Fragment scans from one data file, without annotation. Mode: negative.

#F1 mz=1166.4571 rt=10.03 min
96.970 165
198.918 362
216.929 999
248.794 86
305.249 815
314.907 106
703.027 94
752.566 407
872.524 654

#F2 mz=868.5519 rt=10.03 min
78.959 88
96.970 307
140.012 32
152.996 38
196.038 28
253.217 35
279.234 42
281.249 71
283.265 341
307.265 999
308.267 29
311.295 28
337.312 28
365.341 22
480.310 39
770.573 256
781.579 41

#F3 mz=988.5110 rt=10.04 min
78.959 125
79.113 61
96.970 168
130.103 70
198.918 178
216.929 103
283.264 309
307.264 999
516.005 73
634.533 99
770.576 608
862.375 88
890.531 181

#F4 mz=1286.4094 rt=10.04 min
96.969 338
150.097 166
203.246 154
216.929 195
300.867 700
305.249 950
318.877 999
336.887 871
675.910 221
752.563 913
974.474 761
992.475 662

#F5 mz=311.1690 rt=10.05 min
129.874 6
183.012 23
311.169 999

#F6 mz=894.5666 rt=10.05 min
78.959 87
96.970 282
152.997 62
253.216 58
279.232 286
281.249 405
295.320 48
305.249 53
307.264 999
308.267 54
309.281 320
335.296 207
337.311 107
365.346 67
367.382 53
393.228 59
430.947 59
796.589 483

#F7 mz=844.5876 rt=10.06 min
78.959 348
96.970 999
192.072 26
355.821 28
367.889 28
613.010 32
762.556 28
784.651 34

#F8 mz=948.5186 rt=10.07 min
96.970 114
117.851 65
163.091 72
170.067 83
176.937 75
305.248 999
439.999 74
449.855 101
464.316 114
604.888 79
656.505 95
752.562 613
864.059 86
924.778 95

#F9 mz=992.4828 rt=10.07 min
78.958 103
96.970 432
148.045 97
198.919 80
210.890 85
305.249 999
352.431 93
464.316 139
532.699 107
752.555 292

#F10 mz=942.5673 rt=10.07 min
78.959 303
96.970 999
176.936 106
194.947 110
221.195 21
529.953 22
603.266 21
844.600 23
865.595 21

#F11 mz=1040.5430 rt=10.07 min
78.959 329
96.970 999
135.101 45
176.936 244
194.947 198
228.784 44
269.922 38
395.352 46
593.154 44
803.670 53
844.600 56
917.756 47
1019.383 54

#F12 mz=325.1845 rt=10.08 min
148.923 6
178.873 7
183.013 30
325.185 999

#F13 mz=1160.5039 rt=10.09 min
84.918 81
96.969 499
159.913 67
176.936 106
194.947 73
198.919 674
216.928 999
296.896 104
298.081 75
314.906 89
513.476 79
538.422 74
555.187 93
740.306 80

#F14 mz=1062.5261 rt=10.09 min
78.959 124
90.859 65
96.970 490
100.113 81
176.937 77
198.918 594
216.929 999
224.761 69
251.722 67
547.004 80

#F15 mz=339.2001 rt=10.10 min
54.965 16
107.879 20
121.860 22
183.013 23
200.922 26
270.176 25
302.870 22
339.200 999

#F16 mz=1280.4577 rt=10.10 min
96.970 161
198.919 145
216.928 310
257.234 142
300.866 696
318.877 862
336.886 999
467.881 153

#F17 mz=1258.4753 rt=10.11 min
96.970 257
198.918 184
203.844 122
216.929 999
314.905 234
425.310 129
521.458 123
550.516 123
829.517 130

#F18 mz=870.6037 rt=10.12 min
78.959 295
87.895 23
96.970 999
108.137 22
198.226 21
281.249 23
460.815 25
531.920 24
576.808 26
605.251 24
666.663 25
676.751 21
702.818 24
716.740 26

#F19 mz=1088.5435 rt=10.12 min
78.959 260
94.855 46
96.970 594
126.990 50
176.935 57
194.946 86
198.918 555
216.929 999
356.783 52
379.745 63
727.326 79
916.013 65

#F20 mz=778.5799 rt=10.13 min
271.783 169
305.247 517
331.263 999
333.280 163
357.341 149

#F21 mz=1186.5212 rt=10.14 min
96.970 371
117.017 35
141.171 44
176.936 43
181.056 40
194.947 49
198.918 549
216.929 999
314.905 148
343.276 36
401.879 37
552.640 41
743.862 46

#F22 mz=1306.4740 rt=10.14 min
96.969 124
100.121 81
117.959 100
165.055 91
198.918 114
216.929 206
282.855 89
300.867 762
318.878 999
336.888 762

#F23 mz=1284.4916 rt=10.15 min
96.970 337
160.898 66
194.947 121
198.918 585
216.929 999
249.914 63
269.215 86
314.905 248
345.729 79
857.944 67
976.278 78

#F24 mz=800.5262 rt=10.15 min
255.233 999
464.315 65
702.547 177

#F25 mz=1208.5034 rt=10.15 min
92.016 141
96.970 232
144.895 173
198.919 580
216.929 349
300.866 984
318.877 999
324.248 160
336.885 622
419.311 155
635.355 201
711.941 174
814.661 179
1059.162 177
1194.361 198

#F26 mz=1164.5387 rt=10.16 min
96.970 999
155.021 108
176.937 426
194.947 634
211.263 98
306.353 130
707.365 133
774.020 123
870.592 169
892.598 121

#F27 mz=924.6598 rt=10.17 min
78.959 261
96.970 999

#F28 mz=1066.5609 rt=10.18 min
78.959 309
96.970 999
176.936 256
194.947 250
281.250 22
309.281 38
324.134 26
870.603 191

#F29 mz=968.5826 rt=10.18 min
78.959 258
96.970 999
176.936 174
194.947 115
281.249 77
293.828 20
576.807 27
580.768 22
772.459 25

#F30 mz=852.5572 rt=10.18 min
78.959 35
82.074 35
96.969 38
244.273 35
281.249 82
305.249 999
306.253 42
307.263 223
309.280 589
402.669 34
448.319 42
466.330 75
487.449 39
633.804 40
754.579 492

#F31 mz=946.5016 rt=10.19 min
82.911 58
96.970 450
198.918 135
216.929 68
225.870 85
271.150 67
281.249 999
309.281 846
542.083 70
542.918 93
728.562 498
848.526 422

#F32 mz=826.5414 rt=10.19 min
78.959 27
96.970 38
140.012 22
281.249 999
282.252 23
309.280 410
436.284 32
446.302 22
464.314 61
728.563 318
729.568 23

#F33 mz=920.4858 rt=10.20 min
78.959 99
96.970 340
216.928 93
255.234 999
305.250 109
333.283 105
464.318 125
488.242 94
702.547 192

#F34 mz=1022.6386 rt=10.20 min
78.959 271
96.970 999
176.936 155
188.046 42
194.946 76
259.757 42
281.248 57
403.897 35
435.389 39
620.231 39

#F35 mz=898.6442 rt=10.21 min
78.959 286
96.970 999

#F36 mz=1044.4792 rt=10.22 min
78.959 237
96.970 537
198.918 432
216.929 664
276.737 49
281.249 999
464.314 55
728.564 491
848.525 484
849.500 53

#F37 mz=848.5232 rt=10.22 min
80.947 26
96.970 50
105.057 23
227.235 31
281.249 999
309.281 115
336.717 34
456.845 44
728.560 154
832.432 41

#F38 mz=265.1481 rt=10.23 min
96.960 299
220.193 7
265.148 999

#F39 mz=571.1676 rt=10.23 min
78.959 35
95.113 22
318.876 31
436.797 33
473.190 999
474.188 73
491.200 42

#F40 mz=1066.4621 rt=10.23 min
78.959 387
96.970 999
176.936 147
194.947 92
198.917 194
216.929 133
251.048 67
281.249 981
300.866 143
318.874 93
728.561 603
788.174 72
848.522 107
950.466 246

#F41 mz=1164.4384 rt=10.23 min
90.114 97
96.970 164
135.869 77
152.996 649
198.918 140
216.928 305
241.246 84
253.217 94
281.249 999
300.867 336
318.878 502
336.887 337
493.363 87
728.563 322
950.478 477
1091.365 97

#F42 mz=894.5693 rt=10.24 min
78.959 23
96.970 40
140.012 38
283.265 320
333.280 999
334.285 40
480.308 44
796.588 317

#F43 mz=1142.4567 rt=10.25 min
96.970 187
111.889 88
152.995 81
192.948 86
198.919 495
216.928 999
221.066 86
227.237 98
281.249 344
313.206 90
314.904 119
377.999 97
446.825 114
464.312 96
728.561 175
848.521 790
1103.737 97

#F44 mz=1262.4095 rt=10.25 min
152.925 104
194.946 110
216.929 390
246.767 87
281.249 576
300.867 488
318.876 808
336.887 999
351.150 115
393.753 96
543.907 111
728.559 643
950.467 336
968.484 526

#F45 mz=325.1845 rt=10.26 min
81.894 6
85.984 5
183.012 29
325.185 999

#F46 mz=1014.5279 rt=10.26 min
78.959 108
87.941 122
96.969 222
156.198 116
208.776 122
283.264 410
333.280 999
364.726 109
512.462 138
543.388 143
561.108 153
796.588 478
905.823 126

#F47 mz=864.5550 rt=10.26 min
79.946 63
179.891 59
281.249 128
305.249 115
319.264 999
325.992 83
333.280 415
339.262 71
371.327 68
605.245 64
665.635 84
766.576 274
808.095 72

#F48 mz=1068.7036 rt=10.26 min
75.003 38
78.959 511
96.970 999
131.098 39
281.249 42
321.692 45
593.333 48

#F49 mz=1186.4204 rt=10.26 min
85.100 228
96.970 428
161.973 219
198.918 254
216.929 999
281.249 519
848.524 484

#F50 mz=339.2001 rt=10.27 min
55.259 16
59.682 17
78.628 21
91.315 19
98.198 19
172.555 18
174.260 19
188.259 22
193.020 19
339.200 999

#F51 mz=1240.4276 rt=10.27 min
130.928 145
173.101 155
216.928 999
281.249 208
314.907 289
451.023 160
480.438 148
728.564 269
795.555 199
848.520 786

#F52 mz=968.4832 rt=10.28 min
78.959 124
96.970 721
176.936 107
194.946 75
198.919 96
281.249 999
543.427 90
692.191 76
728.561 285
819.943 76
835.346 76

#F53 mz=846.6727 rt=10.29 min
71.013 898
89.024 928
505.928 922
604.612 999
771.061 890

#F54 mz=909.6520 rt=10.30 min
78.959 348
96.970 999
168.043 28
797.654 110
909.652 46

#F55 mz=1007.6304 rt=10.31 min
78.959 401
96.970 999
176.935 93
194.946 40
233.003 22
268.707 27
405.123 22
537.725 25
585.362 24
637.160 23
797.659 185
883.483 28
909.649 303
938.482 26

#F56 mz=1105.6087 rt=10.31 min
78.959 412
96.970 999
176.936 165
194.947 78
306.019 38
382.232 38
463.074 39
718.853 38
797.654 239
909.653 489

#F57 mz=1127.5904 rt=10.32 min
78.959 217
96.970 443
122.920 30
176.936 48
198.918 741
212.080 32
216.928 999
314.902 31
414.281 35
425.344 35
476.295 41
817.204 39
1110.385 37

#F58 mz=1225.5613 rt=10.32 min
96.970 356
98.091 30
99.913 29
111.128 38
160.098 32
180.884 38
198.918 705
216.929 999
314.906 122
457.977 43
529.924 36
530.790 36
714.878 40
866.100 41
944.047 35
1163.739 43

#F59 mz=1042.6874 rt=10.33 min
78.959 444
96.970 999
177.213 46
231.101 47
335.934 47
392.398 44
545.617 46
646.875 46

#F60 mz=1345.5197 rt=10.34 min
96.970 172
188.107 113
198.918 413
216.928 590
258.881 108
300.867 707
318.877 999
336.888 953
348.116 107
370.839 137
1086.716 133
1112.469 167

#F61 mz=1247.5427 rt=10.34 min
91.898 61
96.970 108
108.850 56
198.919 115
201.127 71
216.929 345
300.867 999
318.876 870
336.888 577
709.884 77
750.437 108

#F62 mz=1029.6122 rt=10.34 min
78.959 157
82.993 77
88.012 87
96.969 686
198.918 999
216.929 858

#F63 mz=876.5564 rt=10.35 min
65.090 43
76.928 43
159.165 44
181.951 50
182.909 42
287.276 73
331.265 999
431.358 53
446.300 56
464.313 222
476.082 53
778.579 408

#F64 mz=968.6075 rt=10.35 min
78.959 133
96.970 197
152.996 430
204.087 88
281.249 407
365.344 999
417.242 116
501.338 168
639.806 93
783.596 395
870.631 147

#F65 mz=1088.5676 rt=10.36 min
78.958 348
87.023 286
96.969 270
121.892 266
152.996 423
216.929 302
254.247 339
281.248 384
337.857 284
365.340 460
434.159 281
501.332 381
578.411 293
680.659 275
892.607 999
988.587 337
1051.718 310

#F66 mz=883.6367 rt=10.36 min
78.959 275
96.970 999
168.043 26
771.634 140
883.643 28

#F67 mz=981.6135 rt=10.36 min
78.959 407
96.970 999
176.936 61
193.221 33
194.947 46
406.480 34
482.025 37
516.606 32
525.006 30
771.642 124
883.636 191
962.585 32

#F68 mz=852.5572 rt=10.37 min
66.966 24
76.105 26
85.870 26
96.970 39
102.902 29
281.250 40
283.946 31
307.265 999
309.280 184
335.296 959
394.655 34
436.284 43
446.301 31
464.313 102
586.049 33
745.260 41
754.579 473

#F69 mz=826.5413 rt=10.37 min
238.252 27
253.218 44
281.249 999
464.316 59
728.563 271

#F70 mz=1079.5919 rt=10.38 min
78.959 249
85.101 31
86.932 29
96.970 999
176.935 54
194.947 41
482.037 38
530.772 42
771.641 150
883.633 460

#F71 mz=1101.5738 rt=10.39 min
78.959 318
96.970 533
170.007 53
177.850 51
198.918 777
216.928 999
218.780 46
295.111 46
523.091 48
534.241 49
551.789 56
654.706 48

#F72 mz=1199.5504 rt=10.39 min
96.970 324
154.184 41
198.918 742
216.929 999
314.905 65
533.527 55
939.709 49
957.201 50
1182.322 46
1188.632 56

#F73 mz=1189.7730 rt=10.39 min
96.970 27
152.996 999
171.006 37
234.777 29
242.874 31
276.040 30
279.233 322
281.248 308
415.226 51
417.245 36
435.253 153
542.129 30
676.972 37
697.483 162
1189.767 274

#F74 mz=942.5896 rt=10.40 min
78.959 131
96.970 88
152.996 340
169.178 111
281.248 196
317.033 82
339.327 999
385.147 99
402.920 88
417.247 103
475.321 336
493.328 120
730.493 94
757.574 419
844.619 166

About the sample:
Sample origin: Homo sapiens
Mass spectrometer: Thermo Q Exactive Orbitrap
Strain: LNCaP AI
Material: LNCaP AI cells
Extract: butanol-methanol (1:1)
Method: negative polarity, reversed-phase C18
This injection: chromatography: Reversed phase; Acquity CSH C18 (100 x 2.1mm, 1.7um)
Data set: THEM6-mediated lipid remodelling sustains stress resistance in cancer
